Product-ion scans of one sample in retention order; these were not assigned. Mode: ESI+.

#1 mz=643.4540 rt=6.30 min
(317.2086, 16) (318.2097, 3) (349.2339, 100) (350.2372, 20) (351.2457, 9)

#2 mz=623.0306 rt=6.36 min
(125.9941, 4) (165.0936, 5) (269.9372, 4) (289.9448, 7) (290.9343, 3) (291.9408, 5) (331.9526, 10) (333.9539, 4) (349.2330, 11) (351.9598, 10) (353.9568, 4) (354.9383, 3) (391.9776, 7) (393.9662, 19) (413.9789, 16) (415.9742, 10) (455.9831, 19) (457.9813, 4) (475.9924, 15) (477.9881, 39) (478.9922, 5) (493.9965, 3) (519.9984, 4) (540.0056, 100) (541.0088, 10) (558.0172, 34) (559.0198, 3) (623.0309, 86)

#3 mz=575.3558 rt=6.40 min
(95.0884, 5) (105.0714, 6) (109.1044, 7) (133.1035, 6) (143.0897, 5) (145.1044, 7) (147.1167, 7) (155.0883, 6) (159.0791, 6) (161.0979, 6) (169.1005, 6) (171.1184, 5) (173.0971, 100) (174.0990, 10) (175.1144, 9) (187.1139, 20) (199.1115, 6) (211.1511, 6) (213.1252, 7) (227.1409, 11) (245.2281, 33) (246.2242, 7) (323.2749, 7) (381.3123, 63) (382.3168, 17) (399.3276, 30) (400.3274, 12) (575.3588, 11)

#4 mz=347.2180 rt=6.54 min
(97.0699, 6) (109.0980, 12) (121.0709, 7) (121.1096, 10) (129.0712, 10) (133.0993, 12) (134.0810, 6) (145.0638, 9) (147.0844, 7) (151.1509, 9) (160.1183, 6) (193.1028, 6) (204.1871, 6) (266.0722, 7) (270.1913, 6) (272.1251, 6) (273.1931, 12) (279.2316, 8) (285.1971, 9) (315.1892, 15) (329.2050, 14) (330.2141, 22) (344.2476, 6) (344.3382, 27) (345.1855, 7) (345.2890, 9) (345.3364, 58) (347.2191, 100)

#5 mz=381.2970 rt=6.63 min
(97.0686, 4) (105.0501, 4) (107.0869, 6) (131.0961, 6) (146.1009, 4) (147.1178, 10) (155.0930, 5) (157.0892, 4) (166.1653, 4) (179.1863, 4) (181.0927, 4) (183.1170, 7) (189.1488, 4) (193.0930, 5) (202.0591, 4) (203.1389, 5) (215.1300, 6) (223.1353, 4) (225.1644, 4) (260.1376, 4) (295.1897, 4) (347.2181, 9) (348.3276, 4) (349.2324, 4) (351.1975, 4) (362.1739, 4) (379.2321, 19) (381.2935, 100)

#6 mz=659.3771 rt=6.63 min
(102.0562, 4) (120.0819, 12) (131.0164, 4) (165.0970, 10) (199.0208, 9) (235.1054, 8) (277.2167, 4) (315.2027, 4) (319.2299, 5) (321.2397, 8) (322.2749, 5) (337.2127, 4) (341.2175, 4) (341.2636, 5) (343.2318, 5) (349.2142, 5) (349.2365, 6) (361.2275, 6) (361.2531, 4) (363.2405, 12) (375.2293, 7) (381.3026, 4) (481.3720, 10) (483.2282, 7) (483.3431, 100) (484.3458, 33) (485.3544, 12) (659.3832, 12)

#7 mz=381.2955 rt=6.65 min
(95.0872, 5) (123.1213, 4) (129.0497, 4) (131.0847, 4) (133.0839, 5) (133.1028, 6) (145.1032, 5) (151.1059, 4) (153.0261, 3) (161.0981, 3) (169.1016, 5) (180.1415, 3) (189.1561, 3) (192.1183, 4) (193.0852, 4) (203.1644, 3) (207.1737, 4) (208.0721, 3) (215.1788, 3) (257.0793, 4) (263.2568, 4) (271.2055, 3) (323.1776, 3) (343.2238, 3) (347.2179, 5) (365.2996, 3) (379.2426, 22) (381.2966, 100)

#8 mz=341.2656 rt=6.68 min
(95.0902, 12) (105.0534, 6) (107.0866, 18) (109.0989, 12) (111.0848, 6) (121.1045, 10) (131.0902, 6) (133.1089, 10) (149.1363, 8) (151.1115, 9) (156.1456, 10) (159.1220, 7) (161.1342, 7) (163.1466, 6) (173.1290, 7) (175.1435, 8) (182.1503, 8) (191.1781, 8) (193.1169, 10) (247.2079, 7) (261.1226, 6) (280.2599, 10) (281.2742, 6) (294.2745, 16) (298.2690, 15) (299.2745, 9) (324.3584, 13) (341.2621, 100)

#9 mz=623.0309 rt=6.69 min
(151.0776, 13) (165.0939, 22) (179.1111, 9) (205.1230, 5) (287.9489, 7) (289.9391, 7) (290.9302, 5) (292.9236, 5) (309.9590, 5) (321.2356, 11) (322.2433, 6) (329.9546, 5) (331.9481, 11) (351.9614, 13) (393.9717, 19) (395.9674, 8) (413.9741, 16) (415.9730, 12) (455.9865, 22) (457.9810, 9) (475.9894, 25) (477.9911, 47) (478.9880, 7) (540.0070, 100) (541.0042, 12) (558.0196, 25) (559.0044, 5) (623.0334, 98)

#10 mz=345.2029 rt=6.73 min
(95.0880, 5) (97.0947, 6) (105.0606, 4) (107.0689, 5) (111.1213, 5) (123.0792, 4) (133.0642, 6) (135.0884, 5) (136.0354, 4) (137.0659, 5) (137.1332, 5) (139.1104, 5) (142.0720, 5) (149.1371, 13) (150.1023, 8) (159.0594, 8) (174.1351, 7) (175.1566, 4) (197.1347, 5) (201.0965, 9) (203.1393, 5) (305.0478, 4) (325.1618, 5) (327.0850, 7) (343.1605, 9) (343.2237, 17) (345.2017, 100)

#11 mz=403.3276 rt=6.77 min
(120.0934, 6) (126.0248, 5) (132.0681, 3) (135.1151, 3) (136.1092, 4) (142.0462, 3) (147.1092, 5) (148.1151, 4) (149.1288, 3) (150.1387, 4) (165.1670, 3) (171.0409, 4) (173.1311, 4) (177.1604, 4) (199.1494, 4) (250.1255, 7) (251.1287, 4) (257.2249, 5) (291.1486, 3) (307.1750, 11) (343.2444, 3) (386.2325, 4) (400.2329, 8) (400.3107, 6) (401.2312, 33) (401.3064, 5) (401.3903, 3) (403.3227, 100)

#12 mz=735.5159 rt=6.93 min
(128.0723, 4) (130.0880, 10) (147.1122, 15) (157.0988, 4) (166.0882, 7) (173.0933, 9) (184.0731, 6) (185.0944, 8) (196.0974, 5) (203.1042, 14) (206.0811, 7) (208.0974, 5) (223.1079, 47) (224.0919, 76) (225.0968, 11) (241.1186, 25) (242.1040, 17) (251.1026, 6) (252.0853, 3) (269.1134, 35) (270.1169, 6) (287.1208, 85) (288.1286, 15) (305.1330, 100) (306.1355, 15) (401.3110, 43) (402.3138, 9) (735.5154, 4)

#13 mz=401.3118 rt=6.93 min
(95.0929, 1) (109.1012, 1) (121.1028, 1) (122.1107, 1) (125.1043, 1) (135.1207, 2) (147.0830, 1) (147.1140, 1) (149.1279, 1) (159.1224, 1) (161.1190, 1) (173.1408, 1) (189.1277, 1) (222.1273, 1) (245.1567, 1) (245.2209, 1) (247.2357, 1) (264.2712, 1) (278.1511, 1) (291.1830, 1) (307.2372, 1) (311.2908, 1) (327.2647, 1) (382.2154, 1) (399.2179, 1) (399.3014, 10) (399.3900, 1) (401.3113, 100)

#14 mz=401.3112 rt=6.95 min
(95.0915, 1) (105.0687, 1) (109.0973, 1) (119.0871, 1) (120.0719, 1) (133.1053, 2) (135.0930, 1) (135.1192, 1) (145.0837, 1) (147.1181, 1) (162.1367, 1) (175.1372, 1) (184.0737, 1) (187.1451, 1) (199.1523, 1) (215.1454, 1) (245.2290, 1) (248.2468, 1) (264.2620, 1) (307.2198, 1) (339.2624, 1) (341.2891, 1) (382.2169, 1) (383.2964, 1) (399.1996, 1) (399.3085, 15) (399.3819, 1) (401.3118, 100)

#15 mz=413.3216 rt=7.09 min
(95.0895, 2) (101.0458, 1) (111.0426, 1) (130.0882, 2) (135.1078, 3) (147.1136, 1) (148.0060, 12) (148.0604, 2) (149.0126, 1) (149.1319, 3) (175.1499, 2) (181.0964, 1) (184.0737, 3) (185.0760, 1) (191.1113, 1) (215.1940, 1) (225.0215, 1) (257.0077, 1) (269.1762, 1) (277.2282, 2) (313.2737, 1) (331.2080, 1) (353.2619, 2) (354.2590, 2) (367.3105, 1) (411.2996, 2) (411.3704, 2) (413.3219, 100)

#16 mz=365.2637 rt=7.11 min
(95.0524, 2) (95.0881, 5) (101.0879, 2) (107.0855, 2) (115.0764, 2) (117.0770, 3) (119.0875, 2) (121.1076, 3) (123.1188, 2) (132.1054, 7) (133.0996, 2) (159.1185, 3) (171.1125, 2) (201.1708, 2) (209.1138, 5) (216.1778, 2) (219.1880, 2) (235.1577, 2) (237.2207, 2) (259.1664, 2) (289.2424, 2) (333.2461, 4) (345.2841, 2) (345.3226, 2) (363.1602, 2) (363.2174, 4) (363.2551, 13) (365.2625, 100)

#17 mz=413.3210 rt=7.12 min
(95.0894, 6) (107.0879, 13) (109.1031, 14) (123.1174, 8) (147.1211, 13) (148.0052, 92) (148.0589, 6) (149.0082, 6) (159.1111, 8) (161.1333, 13) (173.1008, 9) (184.0351, 9) (185.0785, 7) (189.1452, 6) (201.1694, 6) (215.1796, 8) (243.2204, 6) (247.1396, 7) (284.2521, 6) (285.2551, 6) (297.2361, 10) (310.3129, 11) (311.1902, 6) (331.2148, 6) (335.1959, 7) (395.2295, 6) (411.2808, 29) (413.3190, 100)

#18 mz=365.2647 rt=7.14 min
(99.0806, 1) (107.0893, 2) (111.1157, 1) (115.0548, 2) (121.0986, 1) (124.9970, 1) (132.1033, 4) (133.1056, 2) (135.1165, 1) (147.1225, 3) (149.1352, 3) (159.1243, 1) (173.1373, 1) (192.1487, 1) (209.1171, 2) (249.0723, 2) (272.2248, 1) (333.2352, 2) (348.1615, 1) (363.2572, 9) (363.2915, 14) (365.2630, 100)

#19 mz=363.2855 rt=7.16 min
(107.0691, 62) (107.0867, 83) (110.1073, 83) (117.0712, 69) (117.0970, 77) (121.1005, 70) (133.1045, 67) (139.0715, 65) (139.1209, 64) (143.0876, 72) (148.1059, 83) (179.0487, 76) (185.1345, 73) (209.1158, 82) (215.1671, 64) (231.0966, 69) (238.1590, 85) (250.1476, 63) (264.2601, 73) (290.2972, 62) (344.3396, 100)

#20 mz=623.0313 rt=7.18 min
(165.0923, 12) (184.0718, 9) (248.9926, 5) (269.9395, 6) (287.9451, 7) (289.9462, 8) (291.9333, 5) (292.9267, 5) (329.9599, 5) (331.9543, 13) (349.2161, 5) (351.9635, 12) (354.9374, 5) (373.9602, 6) (393.9725, 27) (395.9688, 8) (413.9773, 20) (415.9697, 15) (455.9895, 20) (475.9890, 19) (477.9891, 39) (478.9702, 5) (493.9992, 5) (540.0044, 100) (541.0031, 12) (558.0126, 28) (559.0208, 12) (623.0325, 90)

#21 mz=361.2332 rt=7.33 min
(95.0852, 7) (98.0932, 6) (101.0395, 7) (123.0881, 6) (139.1068, 5) (145.0693, 6) (149.1265, 6) (159.1180, 5) (175.1520, 5) (178.9822, 6) (184.0795, 7) (201.1101, 7) (224.1694, 5) (229.0938, 5) (235.1743, 6) (278.2343, 5) (329.2063, 11) (341.2081, 9) (358.3682, 6) (359.0027, 5) (359.2414, 11) (361.2292, 100)

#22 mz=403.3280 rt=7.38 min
(95.0903, 10) (107.0885, 9) (109.1028, 8) (110.0948, 4) (119.0883, 6) (121.1071, 5) (133.1009, 5) (135.1148, 6) (145.0990, 9) (147.1173, 5) (157.0950, 4) (161.1321, 7) (163.1527, 7) (184.0714, 11) (189.1318, 4) (199.1463, 4) (203.1772, 7) (213.1347, 4) (213.1684, 5) (219.2138, 6) (239.1855, 4) (263.2400, 4) (264.2693, 5) (365.3173, 5) (383.3401, 5) (385.3561, 7) (401.3156, 9) (403.3244, 100)

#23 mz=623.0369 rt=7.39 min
(165.0944, 7) (264.2680, 11) (269.9202, 4) (289.9326, 7) (290.9281, 5) (309.9459, 4) (331.9551, 17) (333.9541, 5) (349.9690, 5) (351.9557, 10) (353.9577, 6) (354.9396, 6) (393.9712, 23) (395.9701, 8) (411.9764, 5) (413.9752, 18) (415.9643, 11) (416.9596, 5) (455.9904, 19) (457.9869, 7) (475.9949, 16) (477.9864, 42) (478.9887, 9) (540.0058, 100) (541.0096, 19) (558.0146, 31) (621.4287, 5) (623.0336, 95)

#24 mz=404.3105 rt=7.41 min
(105.0726, 2) (109.1095, 2) (120.0594, 2) (120.0827, 13) (121.0897, 3) (126.0217, 2) (140.0706, 2) (154.0872, 2) (157.0933, 2) (159.1169, 4) (166.0902, 5) (177.0790, 2) (177.1691, 2) (184.0706, 4) (187.1590, 5) (229.1973, 2) (264.2608, 3) (361.2230, 2) (368.3292, 3) (373.2564, 2) (384.3795, 3) (385.2943, 2) (385.3424, 3) (402.3173, 8) (402.3979, 3) (404.3120, 100)

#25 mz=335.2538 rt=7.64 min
(107.0892, 30) (131.0846, 33) (142.9166, 28) (151.1174, 25) (161.1343, 36) (163.1125, 25) (175.1103, 26) (178.1563, 26) (189.1345, 33) (193.1140, 21) (209.0338, 26) (239.1535, 20) (255.2030, 21) (273.1143, 21) (320.2013, 42) (321.1753, 24) (321.2040, 26) (333.1530, 26) (335.2514, 100)

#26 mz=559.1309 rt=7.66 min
(223.0656, 7) (224.0634, 5) (225.0485, 8) (226.0458, 4) (227.0439, 7) (228.0398, 1) (268.9884, 1) (285.0154, 4) (286.0093, 4) (287.0089, 5) (288.0075, 3) (299.0272, 2) (299.0638, 6) (300.0522, 4) (301.0567, 10) (302.0553, 4) (303.0196, 2) (305.0125, 2) (355.0680, 3) (356.0671, 3) (357.0621, 8) (358.0696, 4) (361.0188, 1) (373.0980, 1) (374.0813, 1) (376.0842, 1) (557.3646, 2) (559.1306, 100)

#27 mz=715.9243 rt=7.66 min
(126.0568, 14) (138.0567, 15) (144.0653, 14) (166.0900, 5) (168.0685, 10) (184.0746, 90) (186.0762, 57) (187.0824, 6) (204.0869, 100) (205.0948, 10) (252.2715, 7) (264.2677, 50) (265.2698, 10) (282.2737, 5) (353.3015, 9) (354.3041, 10) (359.2516, 3) (377.3125, 3) (381.2948, 9) (382.3001, 7) (407.1653, 7) (502.4409, 4) (502.4981, 9) (503.4925, 3) (520.5078, 35) (521.5090, 13) (713.4578, 3) (713.5194, 3)

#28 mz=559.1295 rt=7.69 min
(175.1491, 4) (207.0401, 3) (223.0614, 7) (224.0649, 5) (225.0443, 12) (226.0517, 4) (227.0181, 5) (227.0410, 15) (283.0349, 5) (285.0091, 4) (287.0076, 12) (299.0598, 11) (300.0495, 6) (301.0508, 7) (302.0623, 5) (343.0135, 4) (356.0341, 4) (357.0642, 13) (358.0771, 5) (361.0172, 4) (373.0910, 4) (555.4225, 3) (556.3591, 5) (556.3929, 6) (557.3282, 4) (557.3868, 6) (557.4440, 4) (559.1324, 100)

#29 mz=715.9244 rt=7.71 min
(126.0573, 17) (127.0623, 4) (138.0567, 13) (144.0667, 17) (168.0671, 8) (184.0726, 85) (185.0812, 4) (186.0782, 51) (204.0873, 100) (205.0923, 11) (252.2692, 4) (264.2682, 43) (265.2677, 9) (266.2770, 4) (282.2700, 5) (353.2257, 3) (353.2986, 4) (407.1716, 6) (434.3512, 4) (435.3251, 3) (502.5017, 7) (520.4304, 4) (520.5067, 26) (521.5069, 12) (530.4485, 5) (654.4581, 5) (713.4642, 5) (713.5217, 9)

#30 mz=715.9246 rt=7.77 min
(126.0568, 15) (127.0423, 3) (127.0620, 3) (138.0569, 14) (144.0669, 18) (168.0653, 9) (184.0756, 16) (186.0758, 49) (187.0813, 5) (204.0870, 100) (205.0913, 9) (252.2713, 2) (264.2669, 46) (265.2723, 9) (282.2789, 5) (283.2819, 3) (406.3298, 3) (407.1579, 6) (490.4988, 2) (502.4883, 5) (503.4990, 3) (520.5038, 26) (521.5044, 8) (522.5118, 3) (530.4537, 3) (682.5626, 3) (713.4983, 2)

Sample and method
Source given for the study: animalia
Acquired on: maXis
Preparation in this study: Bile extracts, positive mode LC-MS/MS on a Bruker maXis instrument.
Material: bile
Method: positive mode LC-MS/MS, maXis
Dataset: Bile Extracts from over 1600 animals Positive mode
